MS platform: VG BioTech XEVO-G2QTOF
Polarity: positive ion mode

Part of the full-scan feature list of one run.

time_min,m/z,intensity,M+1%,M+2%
7.75,223.990,1.2e2,-,-
7.75,451.249,1.1e2,-,-
7.75,316.600,1.1e2,-,-
7.76,281.245,2.1e2,-,-
7.76,507.217,1.1e2,-,-
7.76,295.229,1.1e2,-,-
7.76,514.211,1.5e2,-,-
7.77,326.094,2.3e2,-,-
7.78,130.047,1.7e2,-,-
7.78,251.203,1.6e2,-,-
7.78,160.098,1.2e2,-,-
7.78,449.111,2.3e2,-,-
7.78,465.228,2.1e2,-,-
7.78,141.984,2.0e2,-,-
7.82,181.158,1.2e2,-,-
7.82,186.985,1.1e2,-,-
7.82,224.164,3.5e2,-,-
7.82,176.090,1.4e2,-,-
7.83,90.510,1.6e2,-,-
7.83,197.154,1.6e2,-,-
7.84,269.216,1.2e2,-,-
7.84,251.196,3.0e2,-,-
7.84,281.249,2.0e2,-,-
7.84,449.118,1.2e2,-,-
7.84,512.208,1.8e2,-,-
7.84,130.053,1.5e2,-,-
7.85,184.984,3.9e2,-,-
7.85,169.976,1.5e2,-,-
7.85,355.098,1.3e2,-,-
7.85,297.240,1.1e2,-,-
7.85,223.986,1.8e2,-,-
7.85,213.185,1.2e2,-,-
7.86,449.104,1.6e2,-,-
7.86,163.039,3.3e2,-,-
7.87,199.169,2.0e2,-,-
7.87,139.983,1.7e2,-,-
7.87,318.299,1.6e2,-,-
7.87,113.014,1.3e2,-,-
7.87,110.020,2.8e2,-,-
7.87,141.981,2.3e2,-,-
7.87,91.503,1.9e2,-,-
7.87,186.983,1.2e2,-,-
7.88,139.986,3.2e2,-,-
7.88,182.984,1.4e2,-,-
7.89,110.018,2.4e2,-,-
7.89,449.106,2.3e2,-,-
7.89,186.953,1.1e2,-,-
7.90,102.033,1.0e2,-,-
7.91,355.100,1.6e2,28,-
7.91,142.119,1.5e2,-,-
7.91,269.210,2.3e2,-,-
7.91,251.201,2.1e2,-,-
7.91,199.166,1.4e2,-,-
7.92,186.979,2.1e2,-,-
7.92,269.216,1.4e2,-,-
7.92,185.154,1.2e2,-,-
7.92,109.520,1.2e2,-,-
7.93,169.979,1.6e2,-,-
7.93,156.989,2.3e2,-,-
7.93,182.961,1.2e2,-,-
7.93,163.032,1.2e2,-,-
7.93,295.230,2.1e2,-,-
7.94,139.986,2.8e2,-,-
7.94,355.096,1.4e2,-,-
7.94,186.957,1.2e2,-,-
7.94,111.521,3.0e2,-,-
7.94,297.246,1.1e2,-,-
7.95,148.058,1.7e2,-,-
7.95,449.118,1.2e2,-,-
7.95,213.184,1.1e2,-,-
7.95,251.203,1.1e2,-,-
7.95,307.167,1.4e2,-,-
7.96,169.976,1.3e2,-,-
7.98,110.018,3.3e2,-,-
7.98,113.018,2.4e2,-,-
7.98,130.049,2.1e2,-,-
7.98,171.147,1.5e2,-,-
7.98,157.996,1.1e2,-,-
7.99,91.504,1.5e2,-,-
7.99,355.103,1.0e2,-,-
7.99,90.505,2.9e2,-,-
7.99,130.965,1.6e2,-,-
7.99,94.046,1.1e2,-,-
8.00,224.164,2.7e2,-,-
8.00,126.968,1.0e2,-,-
8.00,112.519,2.0e2,-,-
8.00,147.933,1.9e2,-,-
8.01,113.015,1.8e2,-,-
8.01,297.241,1.1e2,-,-
8.01,153.126,1.1e2,-,-
8.01,139.987,3.0e2,-,-
8.01,223.989,2.0e2,-,-
8.01,171.149,1.7e2,-,-
8.01,178.990,1.5e2,-,-
8.01,281.244,2.6e2,-,-
8.02,149.930,1.8e2,-,-
8.03,281.248,2.5e2,-,-
8.03,151.034,1.3e2,-,-
8.03,169.978,1.2e2,-,-
8.03,251.141,1.2e2,-,-
8.03,165.980,1.2e2,-,-
8.03,158.964,3.3e2,-,-
8.03,295.232,2.0e2,-,-
8.03,449.103,1.5e2,-,-
8.03,160.094,1.4e2,-,-
8.03,141.984,1.3e2,-,-
8.03,140.993,1.3e2,-,-
8.04,111.522,3.1e2,-,-
8.04,186.954,1.1e2,-,-
8.05,295.224,1.6e2,-,-
8.05,357.310,1.4e2,-,-
8.05,449.109,2.6e2,-,-
8.05,186.981,1.5e2,-,-
8.06,171.143,1.9e2,-,-
8.06,213.185,1.4e2,-,-
8.06,129.127,1.2e2,-,-
8.07,131.532,1.3e2,-,-
8.07,491.232,1.2e2,-,-
8.07,227.203,1.2e2,-,-
8.07,171.148,1.1e2,-,-
8.07,491.245,1.9e2,-,-
8.07,223.990,1.6e2,-,-
8.07,147.934,1.4e2,-,-
8.07,91.500,1.1e2,-,-
8.08,547.217,1.2e2,-,-
8.09,432.222,1.4e2,-,-
8.09,156.995,1.2e2,-,-
8.09,227.197,1.1e2,-,-
8.09,113.017,2.5e2,-,-
8.09,547.206,2.0e2,-,-
8.09,188.958,1.5e2,-,-
8.09,140.996,1.3e2,-,-
8.10,431.218,4.1e2,-,-
8.10,147.929,1.5e2,-,-
8.10,251.203,1.4e2,-,-
8.10,154.988,1.1e2,-,-
8.10,148.057,1.1e2,-,-
8.11,491.239,3.7e2,36,-
8.11,431.233,2.4e2,-,-
8.11,129.124,1.5e2,-,-
8.11,111.116,1.1e2,-,-
8.11,139.990,2.7e2,-,-
8.11,113.014,2.0e2,-,-
8.11,279.235,1.4e2,-,-
8.11,102.036,1.1e2,-,-
8.12,110.019,3.0e2,-,-
8.12,158.964,2.7e2,-,-
8.12,224.164,2.4e2,-,-
8.12,128.949,1.3e2,-,-
8.12,554.315,1.3e2,-,-
8.13,387.189,1.1e2,-,-
8.13,111.520,2.9e2,-,-
8.13,190.959,1.4e2,-,-
8.13,251.191,1.1e2,-,-
8.16,223.990,2.1e2,-,-
8.16,186.957,1.7e2,-,-
8.16,148.061,1.6e2,-,-
8.16,141.982,1.5e2,-,-
8.16,169.978,1.4e2,-,-
8.16,239.200,1.2e2,-,-
8.16,156.989,1.2e2,-,-
8.16,211.167,1.0e2,-,-
8.17,279.228,1.2e2,-,-
8.17,186.984,1.6e2,-,-
8.17,149.931,1.3e2,-,-
8.17,281.249,2.6e2,-,-
8.17,188.956,2.0e2,-,-
8.17,251.207,1.2e2,-,-
8.18,90.506,3.1e2,-,-
8.18,158.956,1.8e2,-,-
8.19,112.518,2.0e2,-,-
8.19,171.150,1.2e2,-,-
8.20,335.199,1.4e2,-,-
8.20,281.244,2.6e2,-,-
8.20,184.990,1.5e2,-,-
8.20,156.986,1.1e2,-,-
8.21,151.036,1.5e2,-,-
8.21,139.987,3.6e2,-,-
8.21,171.140,1.6e2,-,-
8.21,141.980,1.4e2,-,-
8.21,449.122,1.3e2,-,-
8.21,126.972,1.1e2,-,-
8.22,181.157,1.1e2,-,-
8.22,355.101,1.2e2,-,-
8.23,186.957,1.3e2,-,-
8.24,158.961,3.1e2,-,-
8.24,90.511,1.5e2,-,-
8.24,213.182,1.4e2,-,-
8.24,158.003,1.3e2,-,-
8.25,111.519,2.9e2,-,-
8.25,182.964,1.1e2,-,-
8.25,91.504,2.5e2,-,-
8.25,224.166,3.1e2,-,-
8.25,281.252,2.3e2,-,-
8.25,223.982,1.2e2,-,-
8.25,186.984,1.1e2,-,-
8.26,223.987,1.9e2,-,-
8.26,295.227,1.5e2,-,-
8.26,130.046,1.4e2,-,-
8.27,141.983,1.9e2,-,-
8.27,227.201,1.1e2,-,-
8.27,190.957,2.2e2,-,-
8.27,160.098,1.3e2,-,-
8.27,147.932,2.5e2,-,-
8.27,112.520,1.8e2,-,-
8.27,293.216,1.3e2,-,-
8.27,185.151,1.1e2,-,-
8.28,279.235,2.6e2,-,-
8.28,130.052,1.1e2,-,-
8.28,158.004,1.0e2,-,-
8.28,188.955,1.1e2,-,-
8.29,199.170,2.7e2,-,-
8.29,297.245,2.2e2,-,-
8.29,149.930,2.1e2,-,-
8.29,140.996,1.4e2,-,-
8.29,225.186,1.2e2,-,-
8.30,449.104,2.2e2,-,-
8.30,111.116,1.6e2,-,-
8.30,251.198,1.4e2,-,-
8.30,156.987,1.2e2,-,-
8.31,90.506,3.1e2,-,-
8.31,224.163,2.5e2,-,-
8.31,111.523,2.3e2,-,-
8.31,128.950,1.0e2,-,-
8.33,158.962,2.7e2,-,-
8.33,110.019,2.5e2,-,-
8.33,94.045,1.5e2,-,-
8.33,102.033,1.5e2,-,-
8.33,355.092,1.2e2,-,-
8.33,182.962,1.2e2,-,-
8.33,113.016,1.9e2,-,-
8.33,279.227,1.7e2,-,-
8.34,279.231,2.0e2,-,-
8.34,91.503,1.6e2,-,-
8.34,186.982,1.4e2,-,-
8.35,111.117,1.6e2,-,-
8.35,227.200,2.0e2,-,-
8.35,156.991,1.6e2,-,-
8.35,147.929,1.4e2,-,-
8.35,281.257,1.1e2,-,-
8.36,140.994,1.4e2,-,-
8.37,112.518,2.4e2,-,-
8.37,186.981,1.6e2,-,-
8.38,182.961,1.3e2,-,-
8.38,211.168,1.2e2,-,-
8.38,178.990,1.2e2,-,-
8.38,227.196,1.3e2,-,-
8.39,142.122,1.4e2,-,-
8.39,171.151,1.3e2,-,-
8.39,101.068,1.1e2,-,-
8.39,111.521,3.7e2,-,-
8.40,147.929,2.0e2,-,-
8.40,156.990,1.8e2,-,-
8.40,190.958,1.6e2,-,-
8.40,160.096,1.6e2,-,-
8.41,184.989,3.0e2,-,-
8.41,223.983,1.3e2,-,-
8.41,251.204,1.1e2,-,-
8.41,335.195,1.7e2,-,-
8.42,279.237,1.8e2,-,-
8.42,188.953,1.1e2,-,-
8.42,186.984,2.0e2,-,-
8.42,449.105,1.9e2,-,-
8.42,130.048,1.6e2,-,-
8.43,184.982,3.8e2,-,-
8.43,449.111,2.1e2,-,-
8.43,279.228,2.5e2,-,-
8.43,195.993,1.8e2,-,-
8.43,91.501,1.7e2,-,-
8.43,141.983,1.7e2,-,-
8.44,213.182,1.5e2,-,-
8.44,148.063,1.3e2,-,-
8.44,149.931,1.1e2,-,-
8.45,281.246,2.8e2,-,-
8.45,297.240,2.4e2,-,-
8.45,143.958,1.1e2,-,-
8.45,295.223,1.5e2,-,-
8.45,113.016,3.2e2,-,-
8.45,153.128,2.0e2,-,-
8.45,227.200,1.3e2,-,-
8.46,342.294,1.2e2,-,-
8.46,213.188,1.4e2,-,-
8.46,158.003,1.1e2,-,-
8.47,171.147,1.2e2,-,-
8.47,186.960,1.1e2,-,-
8.47,342.305,1.2e2,-,-
8.48,279.234,3.4e2,-,-
8.48,169.978,1.1e2,-,-
8.48,335.197,1.8e2,-,-
8.51,153.125,1.7e2,-,-
8.51,213.147,1.6e2,-,-
8.51,102.033,1.1e2,-,-
8.51,94.045,2.1e2,-,-
8.51,518.326,1.3e2,-,-
8.52,90.507,4.1e2,-,-
8.52,223.988,2.2e2,-,-
8.52,112.520,2.1e2,-,-
8.52,182.964,1.4e2,-,-
8.52,185.986,1.1e2,-,-
8.52,131.534,2.3e2,-,-
8.52,449.110,1.6e2,-,-
8.52,353.206,1.4e2,-,-
8.53,279.226,2.5e2,-,-
8.53,147.073,1.2e2,-,-
8.53,130.053,1.8e2,-,-
8.53,158.987,1.0e2,-,-
8.53,176.089,1.3e2,-,-
8.54,186.984,2.1e2,-,-
8.54,564.405,1.8e2,-,-
8.54,149.929,1.8e2,-,-
8.54,148.059,1.4e2,-,-
8.54,158.961,3.6e2,-,-
8.54,153.132,1.1e2,-,-
8.55,169.978,2.1e2,-,-
8.55,140.995,1.5e2,-,-
8.55,91.500,1.3e2,-,-
8.55,91.506,2.0e2,-,-
8.55,160.095,1.4e2,-,-
8.55,186.980,2.7e2,-,-
8.56,90.505,3.9e2,-,-
8.56,281.247,2.9e2,28,-
8.56,131.531,1.4e2,-,-
8.56,329.243,1.2e2,-,-
8.57,113.020,1.1e2,-,-
8.57,224.163,3.1e2,-,-
8.57,223.985,1.8e2,-,-
8.57,381.081,1.7e2,-,-
8.57,130.049,1.4e2,-,-
8.57,158.956,1.1e2,-,-
8.58,281.253,2.1e2,-,-
8.58,163.035,1.6e2,-,-
8.58,110.020,2.2e2,-,-
8.58,227.197,1.5e2,-,-
8.58,158.980,1.3e2,-,-
8.58,158.004,1.2e2,-,-
8.59,279.229,2.4e2,-,-
8.59,112.518,2.0e2,-,-
8.59,147.927,1.2e2,-,-
8.59,90.500,1.0e2,-,-
8.59,449.109,2.4e2,-,-
8.59,468.255,1.6e2,-,-
8.59,195.991,1.1e2,-,-
8.60,505.213,1.9e2,-,-
8.60,190.960,1.9e2,-,-
8.60,335.191,1.6e2,-,-
8.60,355.109,1.4e2,-,-
8.60,188.958,1.4e2,-,-
8.60,132.532,1.3e2,-,-
8.61,505.186,1.3e2,-,-
8.62,422.247,1.5e2,-,-
8.62,199.169,1.2e2,-,-
8.62,279.234,3.2e2,-,-
8.62,505.205,1.3e2,-,-
8.62,140.993,1.2e2,-,-
8.63,111.521,3.0e2,-,-
8.63,512.304,2.3e2,-,-
8.63,151.036,1.3e2,-,-
8.64,186.974,1.2e2,-,-
8.64,467.245,2.7e2,36,-
8.64,186.956,1.1e2,-,-
8.64,186.981,2.5e2,-,-
8.64,188.955,1.5e2,-,-
8.65,224.165,2.9e2,-,-
8.65,265.155,1.0e2,-,-
8.68,110.020,2.8e2,-,-
8.68,91.503,2.0e2,-,-
8.68,147.932,1.2e2,-,-
8.68,130.049,2.2e2,-,-
8.68,188.961,1.0e2,-,-
8.69,130.044,1.2e2,-,-
8.69,176.090,1.8e2,-,-
8.69,178.989,1.4e2,-,-
8.69,279.232,2.5e2,-,-
8.69,147.936,1.1e2,-,-
8.70,184.988,4.1e2,-,-
8.70,102.032,1.3e2,-,-
8.70,147.074,1.1e2,-,-
8.70,149.933,1.4e2,-,-
8.70,190.957,1.3e2,-,-
8.71,113.016,3.1e2,-,-
8.71,437.266,2.9e2,-,-
8.71,335.196,2.2e2,-,-
8.71,518.332,1.2e2,-,-
8.71,147.933,1.3e2,-,-
8.72,149.930,1.2e2,-,-
8.72,94.045,1.2e2,-,-
8.72,297.239,2.2e2,-,-
8.72,140.997,2.2e2,-,-
8.72,113.015,1.9e2,-,-
8.72,297.243,2.0e2,-,-
8.72,455.274,1.3e2,-,-
8.72,437.274,1.3e2,-,-
8.73,111.521,3.9e2,-,-
8.73,182.958,1.4e2,-,-
8.73,131.533,1.7e2,-,-
8.73,142.121,1.3e2,-,-
8.74,158.960,3.4e2,-,-
8.74,112.520,1.7e2,-,-
8.74,176.089,1.6e2,-,-
8.74,199.169,1.4e2,-,-
